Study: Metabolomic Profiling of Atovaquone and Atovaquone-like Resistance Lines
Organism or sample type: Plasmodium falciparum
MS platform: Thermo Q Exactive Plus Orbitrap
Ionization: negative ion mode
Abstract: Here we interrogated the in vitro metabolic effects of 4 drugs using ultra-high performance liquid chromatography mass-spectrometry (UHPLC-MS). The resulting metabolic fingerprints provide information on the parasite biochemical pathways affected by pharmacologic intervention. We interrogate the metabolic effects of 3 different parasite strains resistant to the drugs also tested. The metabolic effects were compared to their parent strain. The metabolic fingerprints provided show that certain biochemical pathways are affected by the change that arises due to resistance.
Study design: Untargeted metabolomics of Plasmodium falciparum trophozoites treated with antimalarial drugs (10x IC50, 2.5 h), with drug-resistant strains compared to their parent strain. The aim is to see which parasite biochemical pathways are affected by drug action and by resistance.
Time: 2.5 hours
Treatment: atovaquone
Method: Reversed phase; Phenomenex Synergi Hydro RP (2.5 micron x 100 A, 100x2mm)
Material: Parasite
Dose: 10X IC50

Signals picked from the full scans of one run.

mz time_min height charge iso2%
316.249 19.65 7.0e5 1 -
565.423 19.68 7.0e5 1 -
336.201 19.69 3.3e6 1 2
461.360 19.69 1.9e6 1 4
335.205 19.69 1.6e6 - -
483.342 19.69 9.9e5 1 -
483.381 19.69 9.5e5 1 4
445.200 19.70 2.5e6 1 3
312.218 19.70 2.3e6 1 -
292.194 19.70 1.8e6 1 15
503.407 19.70 1.3e6 1 4
616.363 19.70 1.2e6 1 8
312.180 19.70 1.2e6 1 -
588.485 19.70 7.9e5 1 8
272.223 19.71 1.3e6 1 -
282.208 19.75 9.2e6 1 1
401.339 19.75 9.7e5 1 -
277.181 19.76 3.5e6 1 1
263.213 19.81 3.0e6 1 1
371.328 19.86 4.1e6 1 2
417.323 19.86 3.2e6 - -
488.895 19.86 2.4e6 1 81
428.874 19.86 2.2e6 1 83
486.898 19.86 1.2e6 1 -
492.889 19.86 8.4e5 1 23
325.250 19.87 2.0e6 1 -
426.877 19.87 1.2e6 1 -
409.308 19.87 8.5e5 1 -
432.868 19.87 7.5e5 1 24
418.326 19.90 8.3e5 - -
342.229 19.90 7.6e5 - -
299.234 19.91 9.7e5 1 -
344.245 19.91 9.2e5 1 4
284.223 19.92 1.7e6 1 -
468.964 19.95 7.6e5 - -
425.303 19.96 1.2e6 1 3
351.266 19.99 1.1e6 1 -
393.277 20.01 7.0e5 1 -
356.245 20.03 7.6e5 1 -
554.527 20.05 7.0e5 1 7
326.234 20.08 1.2e7 1 2
473.219 20.08 3.1e6 1 -
266.213 20.08 1.1e6 1 -
369.276 20.08 7.2e5 1 -
413.303 20.12 1.9e6 1 -
415.318 20.13 1.3e6 1 -
265.148 20.15 1.6e6 1 5
389.292 20.17 8.9e5 1 -
346.260 20.18 1.2e6 1 3
423.323 20.20 8.3e5 1 4
270.208 20.20 7.8e5 1 -
694.958 20.21 8.4e5 1 -
343.297 20.27 1.4e6 1 2
568.543 20.28 6.7e5 1 7
425.339 20.31 8.1e5 1 3
302.234 20.31 6.9e5 1 -
357.277 20.35 7.7e5 1 -
425.303 20.39 7.3e5 1 4
438.359 20.43 1.2e6 1 4
283.239 20.43 7.1e5 1 -
385.308 20.48 2.3e6 1 3
415.319 20.48 1.5e6 1 -
269.224 20.59 8.6e5 1 -
371.292 20.71 3.1e6 1 2
477.317 20.71 7.9e5 1 3
429.334 20.72 7.2e5 1 -
284.223 20.75 9.0e5 1 -
344.245 20.86 2.3e6 1 2
283.239 20.88 7.9e6 1 1
389.264 20.89 8.9e5 1 2
413.375 20.94 2.0e6 1 3
255.233 20.99 2.8e6 1 1
469.438 20.99 1.1e6 1 4
400.307 21.01 8.6e5 1 3
646.189 21.09 1.2e6 1 9
674.184 21.10 2.2e6 1 9
272.223 21.10 1.2e6 1 1
371.292 21.10 6.9e5 1 2
413.375 21.16 2.1e6 1 3
653.302 21.18 8.5e5 1 8
427.391 21.33 8.1e6 1 4
489.409 21.33 1.6e6 1 10
533.416 21.33 1.4e6 1 4
283.264 21.37 1.5e6 1 2
413.376 21.44 3.3e6 1 3
519.400 21.45 8.1e5 1 4
427.391 21.71 8.7e6 1 4
533.416 21.71 1.9e6 1 4
489.409 21.71 1.7e6 1 10
532.419 21.71 8.1e5 - -
473.283 21.89 6.0e6 1 5
401.339 22.19 8.7e5 1 3
695.313 22.24 8.9e5 1 9
469.402 22.33 7.1e5 1 4
